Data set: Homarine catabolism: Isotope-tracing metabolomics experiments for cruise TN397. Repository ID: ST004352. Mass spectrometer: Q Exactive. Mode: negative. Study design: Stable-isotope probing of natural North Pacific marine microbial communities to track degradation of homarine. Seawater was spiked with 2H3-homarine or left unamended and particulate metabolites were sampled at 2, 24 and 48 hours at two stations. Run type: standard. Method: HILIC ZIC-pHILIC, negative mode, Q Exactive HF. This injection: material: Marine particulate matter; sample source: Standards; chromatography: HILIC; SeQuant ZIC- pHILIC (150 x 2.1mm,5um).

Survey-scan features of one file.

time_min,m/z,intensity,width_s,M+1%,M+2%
21.69,205.1595,4.2e4,8,-,-
21.69,182.0468,3.9e4,40,-,-
21.72,98.0237,4.4e5,17,-,-
21.72,272.9248,3.8e4,8,-,-
21.72,190.0810,3.8e4,12,-,-
21.72,134.0545,3.8e4,6,-,-
21.73,214.0813,4.5e4,7,-,-
21.73,160.0703,3.8e4,17,-,-
21.75,61.0167,5.0e5,7,-,-
21.75,82.0481,3.8e4,21,-,-
21.76,61.0268,9.2e4,9,-,-
21.78,61.0175,2.5e5,5,-,-
21.78,61.0041,8.4e4,12,-,-
21.80,61.0092,7.2e4,62,-,-
21.81,220.0840,4.9e4,7,-,-
21.81,125.0540,3.9e4,9,-,-
21.83,61.0020,1.4e5,7,-,-
21.86,108.0193,5.0e5,42,-,-
21.86,116.0244,2.8e5,263,-,-
21.86,61.0269,8.1e4,8,-,-
21.86,169.0514,7.4e4,26,-,-
21.86,199.0734,6.7e4,32,-,-
21.86,243.1001,5.7e4,14,-,-
21.86,139.0616,4.6e4,13,-,-
21.86,123.0667,4.6e4,25,-,-
21.87,153.0662,5.5e4,50,-,-
21.87,230.1048,5.1e4,70,-,-
21.87,102.0550,4.9e4,77,-,-
21.89,106.0161,4.1e4,7,-,-
21.89,122.0431,3.9e4,11,-,-
21.90,69.0163,5.6e4,8,-,-
21.90,157.0114,5.0e4,7,-,-
21.90,218.1046,4.2e4,12,-,-
21.92,111.0554,4.1e5,66,-,-
21.92,176.0824,6.3e4,12,-,-
21.92,132.0387,5.7e4,136,-,-
21.92,187.0734,5.7e4,11,-,-
21.92,207.9530,5.2e4,34,-,-
21.92,218.0682,5.2e4,28,-,-
21.92,244.0842,4.9e4,25,-,-
21.92,61.0102,4.3e4,9,-,-
21.92,242.1049,4.0e4,7,-,-
21.92,186.0668,3.9e4,7,-,-
21.94,123.0554,4.6e5,160,9,-
21.94,61.0269,8.1e4,14,-,-
21.94,180.0774,6.8e4,13,-,-
21.94,83.0320,5.3e4,32,-,-
21.94,226.0735,4.9e4,82,-,-
21.94,172.0703,4.8e4,5,-,-
21.94,192.0774,4.3e4,32,-,-
21.95,164.0572,5.3e4,23,-,-
21.95,241.0845,4.7e4,32,-,-
21.97,61.0024,9.6e4,8,-,-
21.97,151.0699,4.2e4,7,-,-
21.97,139.0140,4.1e4,8,-,-
21.98,217.0731,5.7e4,10,-,-
21.98,239.1054,4.6e4,13,-,-
22.00,61.0362,6.5e4,23,-,-
22.00,213.0893,5.4e4,20,-,-
22.00,119.0434,4.4e4,13,-,-
22.00,220.0839,3.9e4,7,-,-
22.01,144.0195,5.3e4,23,-,-
22.03,157.0115,4.9e4,11,-,-
22.03,167.0456,4.5e4,7,-,-
22.03,100.9982,4.3e4,20,-,-
22.05,174.9406,4.8e4,8,-,-
22.05,144.9746,3.9e4,9,-,-
22.08,61.0029,1.2e5,8,-,-
22.09,137.9397,1.3e5,81,-,-
22.09,249.9705,5.7e4,42,-,-
22.11,61.0166,3.6e5,7,-,-
22.11,96.0318,5.3e4,33,-,-
22.11,214.0802,4.0e4,56,-,-
22.12,135.9442,3.6e5,93,-,-
22.12,93.0195,6.0e4,25,-,-
22.12,178.0729,4.7e4,12,-,-
22.12,149.0825,4.3e4,15,-,-
22.12,141.0197,4.2e4,10,-,-
22.14,88.0393,4.6e4,25,-,-
22.15,139.0505,1.8e5,135,-,-
22.15,107.0369,8.6e4,9,-,-
22.15,232.0841,5.9e4,40,-,-
22.15,69.0163,5.7e4,43,-,-
22.15,170.0466,5.0e4,50,-,-
22.15,93.0194,4.7e4,5,-,-
22.15,141.0007,4.7e4,33,-,-
22.15,139.0616,4.6e4,6,-,-
22.15,106.0162,4.6e4,13,-,-
22.15,110.0370,4.5e4,21,-,-
22.15,164.0571,4.1e4,18,-,-
22.19,109.9410,7.7e4,86,-,-
22.19,119.0434,3.8e4,18,-,-
22.20,61.0271,7.5e4,8,-,-
22.22,219.0886,4.5e4,7,-,-
22.23,152.0458,1.8e5,10,-,-
22.23,228.0891,8.3e4,15,-,-
22.23,181.0726,4.4e4,80,-,-
22.23,215.0937,4.3e4,17,-,-
22.25,283.2647,5.1e4,22,-,-
22.26,206.0681,3.9e4,11,-,-
22.28,61.0269,8.5e4,30,-,-
22.28,213.0890,6.3e4,15,-,-
22.28,217.0730,5.6e4,12,-,-
22.28,272.9245,4.1e4,16,-,-
22.29,125.0711,5.9e4,30,-,-
22.29,174.0414,4.1e4,6,-,-
22.29,172.0703,3.8e4,16,-,-
22.31,61.9982,1.0e5,23,-,-
22.31,76.9689,5.6e4,17,-,-
22.31,263.9121,4.6e4,18,-,-
22.31,78.9178,4.0e4,40,-,-
22.34,61.0027,1.1e5,9,-,-
22.34,241.0844,4.7e4,16,-,-
22.34,115.0026,3.9e4,9,-,-
22.36,76.9902,3.5e5,11,-,-
22.37,61.0175,2.8e5,14,-,-
22.39,180.0412,3.9e4,6,-,-
22.40,146.0463,5.0e4,82,-,-
22.40,211.0735,4.7e4,16,-,-
22.40,158.0546,4.2e4,12,-,-
22.42,109.0033,6.6e4,11,-,-
22.43,124.0394,5.4e4,45,-,-
22.46,256.9469,5.3e4,16,-,-
22.46,61.0033,5.2e4,7,-,-
22.46,174.0416,4.9e4,7,-,-
22.48,139.0617,4.0e4,18,-,-
22.48,176.0654,3.9e4,10,-,-
22.48,153.0411,3.8e4,14,-,-
22.50,130.0401,5.0e5,53,-,-
22.50,61.0367,4.6e4,11,-,-
22.51,125.0711,6.9e4,11,-,-
22.51,88.0393,4.9e4,12,-,-
22.51,152.0821,4.2e4,7,-,-
22.51,178.0731,3.9e4,5,-,-
22.54,96.9763,4.9e4,119,-,-
22.56,164.9389,4.5e4,37,-,-
22.57,61.0359,9.8e4,60,-,-
22.57,80.9157,7.5e4,8,-,-
22.57,222.9298,5.1e4,54,-,-
22.57,157.0114,4.8e4,18,-,-
22.60,174.9405,4.3e4,7,-,-
22.64,115.0058,7.7e4,7,-,-
22.64,211.0735,5.0e4,25,-,-
22.64,88.0393,4.0e4,13,-,-
22.64,160.0703,3.8e4,7,-,-
22.65,61.0167,4.2e5,7,-,-
22.65,61.9982,8.6e4,8,-,-
22.65,61.0089,8.2e4,48,-,-
22.65,121.0591,5.7e4,16,-,-
22.65,192.0775,5.6e4,35,-,-
22.65,126.0664,5.0e4,7,-,-
22.65,108.0323,4.0e4,21,-,-
22.65,123.0667,3.8e4,10,-,-
22.65,241.0845,3.8e4,22,-,-
22.67,138.0664,2.7e5,239,-,-
22.67,68.0243,7.0e4,68,-,-
22.67,141.0007,5.0e4,30,-,-
22.68,121.0510,4.8e5,113,-,-
22.68,61.9960,4.4e5,24,-,-
22.68,133.0510,4.2e5,70,-,-
22.68,89.0134,3.0e5,278,-,-
22.68,200.0575,7.8e4,33,-,-
22.68,219.0885,6.2e4,43,-,-
22.68,178.0730,5.1e4,11,-,-
22.68,220.0839,4.9e4,21,-,-
22.68,166.9519,3.8e4,10,-,-
22.68,84.0208,3.8e4,21,-,-
22.70,76.9902,3.8e5,20,-,-
22.70,189.0414,4.3e4,18,-,-
22.70,158.0545,4.2e4,9,-,-
22.71,61.0040,9.8e4,29,-,-
22.73,84.0444,7.3e4,51,-,-
22.73,214.0803,5.7e4,51,-,-
22.74,137.0712,4.0e4,16,-,-
22.74,164.9389,3.9e4,4,-,-
22.76,93.0196,7.6e4,36,-,-
22.76,155.0356,5.2e4,36,-,-
22.76,243.1002,4.6e4,14,-,-
22.76,244.0840,4.5e4,9,-,-
22.76,149.0825,4.4e4,18,-,-
22.76,100.9982,4.2e4,11,-,-
22.78,61.0270,7.8e4,15,-,-
22.78,156.9424,5.5e4,101,-,-
22.78,174.0416,5.2e4,42,-,-
22.79,76.9902,4.2e5,9,-,-
22.82,131.0435,5.3e4,14,-,-
22.82,139.0616,4.1e4,11,-,-
22.84,61.9982,8.9e4,7,-,-
22.85,66.0166,1.0e5,45,-,-
22.85,215.0740,5.3e4,85,-,-
22.85,83.0433,5.1e4,14,-,-
22.85,207.9531,4.6e4,19,-,-
22.87,121.0398,4.5e5,117,-,-
22.87,132.0194,1.2e5,27,-,-
22.87,203.0935,7.4e4,24,-,-
22.87,255.1002,5.0e4,19,-,-
22.87,182.0467,4.9e4,21,-,-
22.87,128.0093,4.3e4,21,-,-
22.87,91.0120,4.1e4,26,-,-
22.87,126.0380,3.8e4,7,-,-
